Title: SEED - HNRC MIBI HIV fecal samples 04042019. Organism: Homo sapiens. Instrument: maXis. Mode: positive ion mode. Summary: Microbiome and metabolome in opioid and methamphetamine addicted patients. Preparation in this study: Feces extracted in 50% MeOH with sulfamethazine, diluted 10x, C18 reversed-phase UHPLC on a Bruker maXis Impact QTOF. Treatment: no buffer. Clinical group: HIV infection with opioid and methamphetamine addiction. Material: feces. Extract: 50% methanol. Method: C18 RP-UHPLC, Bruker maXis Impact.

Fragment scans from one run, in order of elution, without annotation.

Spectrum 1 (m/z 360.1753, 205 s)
86.0973, 100%; 87.0427, 9%; 89.0622, 15%; 110.0713, 28%; 115.0403, 10%; 120.0816, 14%;
121.0707, 10%; 129.1026, 13%; 130.0696, 10%; 132.1024, 9%; 157.1065, 11%; 167.0849, 9%;
189.0398, 12%; 194.1188, 9%; 199.1813, 45%; 209.1405, 12%; 225.0885, 10%; 261.1242, 11%;
331.1711, 11%; 347.1698, 12%; 358.1924, 11%; 360.1738, 76%

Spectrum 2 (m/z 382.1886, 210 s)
84.0817, 15%; 86.0958, 25%; 110.0721, 13%; 120.0802, 31%; 129.1004, 26%; 130.0640, 14%;
156.1377, 22%; 183.1475, 14%; 292.1589, 13%; 382.1849, 100%

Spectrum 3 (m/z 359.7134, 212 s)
86.0884, 64%; 89.0612, 89%; 120.0789, 82%; 129.1021, 77%; 136.0730, 55%; 161.0593, 81%;
189.0434, 66%; 196.0865, 100%; 271.1298, 61%; 277.0938, 89%; 340.2329, 67%

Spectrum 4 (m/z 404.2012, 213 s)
83.0490, 4%; 86.0968, 3%; 89.0596, 4%; 93.0697, 3%; 99.0434, 5%; 136.0595, 3%;
136.0759, 5%; 159.0949, 4%; 161.0654, 3%; 166.0870, 5%; 209.0474, 3%; 248.1110, 3%;
287.1466, 4%; 303.1410, 5%; 305.1589, 6%; 331.1771, 5%; 347.1662, 4%; 349.1788, 6%;
375.1999, 4%; 391.1947, 4%; 401.6950, 3%; 404.2011, 100%

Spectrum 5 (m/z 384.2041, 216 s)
89.0585, 31%; 120.0808, 12%; 133.0849, 16%; 144.0776, 4%; 175.1234, 7%; 177.1134, 7%;
191.0601, 4%; 207.0526, 4%; 234.0834, 5%; 381.6966, 6%; 384.2042, 100%

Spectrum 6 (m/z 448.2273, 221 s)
84.0814, 6%; 86.0973, 4%; 99.0443, 4%; 120.0783, 11%; 180.0452, 4%; 188.0717, 3%;
195.0633, 4%; 199.1792, 5%; 207.0504, 3%; 225.1260, 3%; 305.1597, 3%; 306.2149, 4%;
347.1653, 4%; 349.1802, 5%; 419.2146, 3%; 437.2247, 4%; 448.2276, 100%

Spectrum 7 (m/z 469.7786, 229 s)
89.0599, 88%; 90.0611, 10%; 124.0787, 11%; 129.1014, 7%; 133.0852, 100%; 134.0885, 9%;
144.0753, 26%; 156.0771, 7%; 166.0884, 12%; 177.1111, 72%; 178.1127, 7%; 188.1032, 9%;
199.0952, 8%; 207.0574, 9%; 218.1027, 8%; 221.1396, 10%; 233.0713, 9%; 240.1098, 8%;
277.0979, 17%; 344.1699, 14%; 447.2384, 9%; 463.2525, 7%

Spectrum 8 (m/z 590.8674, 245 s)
89.0595, 4%; 133.0855, 7%; 144.0756, 2%; 166.0890, 1%; 177.1106, 3%; 271.1415, 2%;
285.1582, 1%; 325.1544, 2%; 343.1652, 51%; 344.1723, 100%; 345.1769, 17%; 346.1805, 2%;
468.2494, 26%; 469.2566, 20%; 470.2617, 5%

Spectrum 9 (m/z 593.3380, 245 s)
89.0607, 2%; 133.0864, 2%; 177.1139, 1%; 271.1434, 2%; 285.1628, 2%; 325.1555, 1%;
343.1666, 46%; 344.1738, 100%; 345.1780, 23%; 346.1798, 3%; 468.2510, 19%; 469.2559, 18%;
470.2630, 7%; 471.2676, 1%; 591.3195, 2%; 593.3351, 36%

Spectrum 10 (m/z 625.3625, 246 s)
89.0596, 3%; 133.0860, 4%; 144.0770, 2%; 166.0902, 2%; 177.1131, 3%; 301.1562, 2%;
343.1669, 2%; 344.1747, 7%; 393.9730, 3%; 455.9921, 2%; 468.2511, 16%; 469.2557, 6%;
475.9945, 3%; 477.9912, 5%; 540.0085, 12%; 541.0118, 3%; 558.0187, 4%; 593.3345, 14%;
594.3383, 5%; 595.3433, 2%; 622.0306, 100%; 623.0334, 24%

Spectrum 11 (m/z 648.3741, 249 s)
86.0979, 2%; 89.0630, 4%; 129.1036, 1%; 133.0866, 4%; 144.0794, 3%; 159.0929, 1%;
166.0910, 2%; 175.0986, 1%; 177.1147, 4%; 188.1050, 1%; 221.1418, 2%; 241.0866, 1%;
343.1809, 1%; 375.1922, 1%; 463.2684, 1%; 595.3601, 1%; 617.3397, 1%; 645.3622, 2%;
646.8621, 1%; 648.3753, 100%

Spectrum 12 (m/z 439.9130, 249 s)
89.0628, 21%; 110.0730, 16%; 133.0730, 16%; 133.1021, 21%; 166.0906, 18%; 233.0772, 37%;
437.2387, 17%; 437.9054, 39%; 438.2412, 35%; 439.9075, 100%

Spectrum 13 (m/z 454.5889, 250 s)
89.0619, 86%; 120.0838, 23%; 133.0892, 73%; 136.0786, 24%; 144.0781, 100%; 161.0720, 32%;
177.1153, 74%; 180.1065, 32%; 207.0645, 32%; 210.1190, 34%; 221.1389, 36%; 233.0741, 30%;
262.1316, 23%; 277.1018, 60%; 438.2441, 34%; 452.9169, 74%

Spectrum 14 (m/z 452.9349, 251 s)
86.0971, 54%; 87.0453, 29%; 89.0589, 29%; 110.0724, 37%; 129.1057, 48%; 130.0665, 37%;
133.0872, 86%; 144.0811, 100%; 156.0807, 30%; 177.1144, 61%; 189.0898, 28%; 196.0891, 44%;
233.0764, 33%; 251.0801, 38%; 404.2943, 50%; 419.2425, 36%; 450.3014, 37%

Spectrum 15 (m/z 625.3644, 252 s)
289.9460, 2%; 301.1562, 1%; 331.9589, 2%; 343.1693, 1%; 344.1754, 6%; 345.1792, 1%;
351.9637, 2%; 393.9739, 3%; 413.9798, 2%; 415.9764, 2%; 455.9922, 3%; 468.2516, 12%;
469.2570, 5%; 475.9956, 3%; 477.9932, 6%; 540.0108, 12%; 541.0127, 3%; 558.0215, 3%;
593.3380, 9%; 594.3427, 3%; 622.0343, 100%; 623.0367, 27%

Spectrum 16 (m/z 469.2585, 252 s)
89.0608, 15%; 129.1025, 17%; 133.0848, 19%; 144.0781, 7%; 177.1124, 15%; 180.1022, 13%;
196.0869, 7%; 210.1172, 11%; 233.0714, 9%; 467.2583, 42%; 469.2567, 100%

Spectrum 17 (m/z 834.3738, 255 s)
126.0907, 1%; 180.1015, 100%; 181.1049, 12%; 305.1855, 11%; 306.1899, 3%; 530.1949, 19%;
531.1973, 5%; 532.1967, 1%

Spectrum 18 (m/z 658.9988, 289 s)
86.0959, 20%; 110.0696, 11%; 120.0790, 12%; 130.0658, 21%; 156.0752, 33%; 159.0903, 100%;
160.0921, 12%; 187.0853, 8%; 187.1435, 10%; 231.0951, 10%; 241.1277, 8%; 243.1068, 26%;
259.0930, 9%; 274.1175, 7%; 296.1337, 9%; 302.1125, 9%; 314.1428, 31%; 360.1451, 10%;
427.2255, 9%; 515.2907, 11%; 528.2805, 12%; 634.3640, 11%

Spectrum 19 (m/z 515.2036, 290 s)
136.0758, 3%; 142.9372, 46%; 395.2534, 100%; 396.2544, 35%; 397.2562, 5%; 417.2323, 6%;
418.2385, 4%; 435.2542, 4%; 475.2904, 2%; 515.2000, 8%

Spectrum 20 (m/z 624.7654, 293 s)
133.0858, 1%; 289.9415, 1%; 331.9536, 1%; 351.9608, 1%; 393.9702, 3%; 413.9774, 2%;
415.9728, 2%; 455.9860, 2%; 475.9932, 3%; 477.9880, 5%; 540.0051, 10%; 541.0059, 1%;
558.0161, 3%; 622.0283, 100%; 623.0320, 17%

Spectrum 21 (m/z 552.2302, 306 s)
149.1329, 4%; 154.9295, 4%; 161.1309, 5%; 215.1788, 5%; 395.2269, 71%; 396.2285, 24%;
397.2317, 4%; 413.2379, 66%; 414.2380, 20%; 415.2472, 5%; 431.2494, 25%; 432.2507, 7%;
493.1921, 85%; 494.1981, 19%; 495.1974, 9%; 511.2052, 100%; 512.2078, 21%; 513.2018, 11%;
529.2133, 61%; 530.2184, 17%; 531.2153, 5%; 547.2253, 7%

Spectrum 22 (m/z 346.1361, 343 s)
120.9265, 2%; 136.9211, 100%; 138.9172, 4%; 154.9318, 43%; 156.9294, 2%; 172.9430, 17%;
174.9372, 2%; 190.9519, 9%; 210.8897, 2%; 225.1522, 4%; 226.1536, 2%; 243.1610, 3%;
305.1069, 6%; 323.1190, 8%; 324.1206, 2%; 341.1283, 5%

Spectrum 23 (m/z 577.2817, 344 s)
142.9384, 23%; 144.9361, 1%; 311.1259, 100%; 312.1299, 14%; 313.1247, 6%; 329.1367, 3%

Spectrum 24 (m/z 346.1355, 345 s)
136.9211, 100%; 137.9195, 3%; 138.9159, 5%; 154.9320, 35%; 156.9264, 4%; 172.9419, 26%;
190.9536, 5%; 225.1546, 2%; 243.1628, 3%; 261.1782, 5%; 305.1064, 6%; 323.1204, 6%;
341.1281, 5%

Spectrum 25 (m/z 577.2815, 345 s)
142.9382, 28%; 311.1261, 100%; 312.1297, 15%; 313.1249, 4%; 329.1366, 3%

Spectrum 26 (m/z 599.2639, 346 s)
89.0601, 2%; 133.0853, 1%; 142.9381, 20%; 144.9356, 1%; 181.9729, 1%; 199.9788, 1%;
311.1260, 100%; 312.1291, 15%; 313.1230, 7%; 314.1279, 1%; 329.1376, 3%; 599.2640, 6%

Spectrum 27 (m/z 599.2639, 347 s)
142.9383, 21%; 144.9321, 1%; 311.1261, 100%; 312.1284, 16%; 313.1218, 10%; 329.1389, 3%;
599.2605, 6%

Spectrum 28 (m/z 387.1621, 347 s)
136.9212, 100%; 138.9183, 3%; 154.9315, 50%; 164.9241, 2%; 172.9423, 30%; 190.9532, 8%;
192.8789, 6%; 225.1517, 2%; 228.9027, 2%; 243.1627, 3%; 261.1729, 3%; 272.8331, 4%;
290.8419, 2%; 305.1075, 24%; 308.8561, 2%; 323.1198, 16%; 324.1162, 4%; 326.8673, 2%;
341.1310, 22%; 342.1314, 2%; 359.1387, 5%; 377.1452, 2%

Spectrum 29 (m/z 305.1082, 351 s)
56.9672, 4%; 120.0651, 4%; 136.9209, 100%; 154.9318, 63%; 172.9424, 25%; 190.9523, 7%;
225.1557, 7%; 259.1593, 4%; 261.1709, 4%

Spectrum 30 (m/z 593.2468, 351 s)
142.9372, 14%; 160.9496, 2%; 256.8700, 6%; 274.8803, 8%; 289.1359, 2%; 292.8888, 4%;
311.1259, 100%; 312.1300, 12%; 313.1263, 4%; 329.1319, 2%; 425.0572, 4%; 443.0681, 4%;
470.2678, 1%; 544.3218, 3%; 544.8262, 4%; 545.3252, 1%; 593.2422, 3%

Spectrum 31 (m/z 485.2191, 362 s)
80.9473, 3%; 88.0365, 3%; 299.2571, 10%; 405.2627, 100%; 406.2663, 27%; 423.1854, 3%

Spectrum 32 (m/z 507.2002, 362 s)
133.0850, 5%; 213.9853, 5%; 249.1860, 4%; 427.2516, 6%; 447.2713, 8%; 507.2006, 100%

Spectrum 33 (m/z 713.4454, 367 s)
713.4453, 100%

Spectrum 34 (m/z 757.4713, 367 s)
757.4716, 100%

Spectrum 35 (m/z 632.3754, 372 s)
89.0601, 6%; 102.0649, 2%; 133.0857, 6%; 191.1031, 3%; 294.2046, 3%; 316.1851, 4%;
481.2666, 2%; 509.3702, 4%; 569.3115, 5%; 632.3716, 100%

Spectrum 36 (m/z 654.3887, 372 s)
89.0585, 13%; 133.0846, 10%; 163.1078, 4%; 177.1120, 4%; 277.2175, 9%; 316.1872, 16%;
383.2571, 5%; 481.2664, 6%; 515.7500, 5%; 516.2409, 6%; 651.3751, 6%; 654.3885, 100%

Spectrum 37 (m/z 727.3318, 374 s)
89.0586, 2%; 121.0627, 1%; 133.0854, 3%; 165.0915, 1%; 175.0974, 1%; 177.1115, 2%;
233.1899, 3%; 234.1940, 1%; 277.2153, 5%; 278.2176, 1%; 321.2413, 1%; 535.3125, 1%;
607.3785, 1%; 625.3967, 1%; 626.3907, 1%; 627.3995, 2%; 647.4314, 1%; 648.4392, 1%;
727.3315, 100%

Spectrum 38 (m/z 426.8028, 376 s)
90.0546, 47%; 95.0866, 5%; 223.1383, 18%; 239.1302, 5%; 241.1485, 20%; 243.1611, 8%;
259.1580, 17%; 266.1784, 83%; 267.1827, 12%; 272.2234, 10%; 277.1658, 4%; 284.1894, 100%;
285.1910, 15%; 302.2000, 85%; 303.1981, 5%; 310.1673, 79%; 311.1714, 17%; 320.2123, 10%;
328.1793, 97%; 329.1820, 25%; 346.1875, 23%; 399.2151, 9%

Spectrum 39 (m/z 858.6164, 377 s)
89.0598, 3%; 133.0854, 6%; 177.1117, 2%; 233.1894, 2%; 277.2148, 5%; 316.1858, 100%;
317.1886, 18%; 318.1937, 1%; 321.2418, 2%; 567.3951, 1%; 585.3818, 1%; 587.4044, 2%;
588.3954, 1%; 757.4724, 14%; 758.4763, 36%; 759.4783, 13%; 760.4792, 3%; 779.5146, 3%;
780.5220, 1%; 855.3997, 2%

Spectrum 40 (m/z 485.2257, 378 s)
189.0436, 3%; 233.0702, 5%; 271.1541, 3%; 316.1867, 5%; 317.0282, 3%; 345.0632, 4%;
378.1922, 3%; 389.0845, 6%; 433.1070, 5%; 434.2568, 100%; 434.7575, 60%; 435.2610, 12%;
435.7623, 8%; 442.7414, 7%; 482.2156, 13%; 482.7185, 10%; 483.2163, 4%; 485.2246, 79%

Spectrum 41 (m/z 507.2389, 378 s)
233.0675, 2%; 251.0801, 2%; 301.0341, 2%; 321.1265, 2%; 345.0641, 3%; 389.0952, 2%;
456.2689, 100%; 456.7705, 71%; 457.2698, 14%; 457.7732, 4%; 458.2643, 2%; 464.2575, 2%;
477.1317, 2%; 504.2276, 12%; 504.7278, 8%; 505.2343, 3%; 507.2381, 93%

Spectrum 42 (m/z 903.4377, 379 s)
131.0683, 3%; 133.0860, 4%; 165.0889, 2%; 177.1149, 4%; 178.1145, 2%; 221.1396, 3%;
233.1919, 5%; 259.1999, 2%; 277.2141, 11%; 801.4791, 4%; 802.5039, 10%; 803.5005, 4%;
823.5372, 5%; 824.5540, 2%; 903.4388, 100%

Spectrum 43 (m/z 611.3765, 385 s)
610.3536, 2%; 611.3745, 100%

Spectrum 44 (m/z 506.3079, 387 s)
184.0533, 3%; 195.0020, 17%; 243.1131, 3%; 313.2709, 11%; 314.2782, 3%; 399.3296, 3%;
506.3085, 100%

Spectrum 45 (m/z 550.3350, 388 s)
550.3355, 100%

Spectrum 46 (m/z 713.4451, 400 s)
713.4441, 100%

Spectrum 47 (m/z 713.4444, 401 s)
713.4439, 100%

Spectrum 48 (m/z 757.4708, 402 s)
757.4708, 100%

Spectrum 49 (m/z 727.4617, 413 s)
726.4446, 1%; 727.2859, 1%; 727.4600, 100%

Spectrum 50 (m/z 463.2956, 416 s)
121.0642, 1%; 127.0359, 2%; 142.0582, 2%; 199.0927, 1%; 200.0985, 1%; 215.0878, 2%;
243.1228, 1%; 337.1611, 2%; 338.1590, 1%; 344.2075, 1%; 419.2551, 6%; 420.2564, 2%;
450.2587, 1%; 460.7678, 3%; 461.2854, 2%; 463.3025, 100%

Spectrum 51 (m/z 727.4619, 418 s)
301.1188, 1%; 727.4612, 100%

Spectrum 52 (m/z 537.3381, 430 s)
133.0837, 1%; 354.3070, 2%; 477.3258, 2%; 535.3235, 67%; 537.3395, 100%

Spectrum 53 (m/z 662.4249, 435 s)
269.0421, 2%; 339.2842, 1%; 445.3102, 1%; 493.3153, 1%; 537.3411, 12%; 538.3412, 5%;
563.3793, 1%; 659.3496, 3%; 660.3537, 3%; 662.4236, 100%

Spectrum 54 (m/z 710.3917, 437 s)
277.2237, 1%; 710.3911, 100%

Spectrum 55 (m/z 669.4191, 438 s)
607.3805, 2%; 608.3868, 2%; 666.3656, 100%; 667.3680, 43%; 669.4177, 33%

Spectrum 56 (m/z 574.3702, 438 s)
128.9529, 4%; 277.2216, 5%; 304.9097, 3%; 449.2875, 31%; 450.2935, 9%; 451.2967, 4%;
571.2851, 3%; 574.3708, 100%

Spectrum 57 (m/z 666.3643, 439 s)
121.0625, 1%; 233.1954, 1%; 339.2873, 2%; 579.3484, 1%; 607.3823, 3%; 647.4435, 1%;
663.4003, 1%; 666.3660, 100%

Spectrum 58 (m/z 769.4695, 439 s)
769.2206, 2%; 769.4697, 100%

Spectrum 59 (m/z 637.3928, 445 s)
317.2054, 3%; 637.3950, 100%

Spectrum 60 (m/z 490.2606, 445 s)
107.0863, 2%; 128.9516, 2%; 317.2092, 3%; 431.2853, 3%; 487.3613, 22%; 488.3660, 8%;
490.2593, 100%
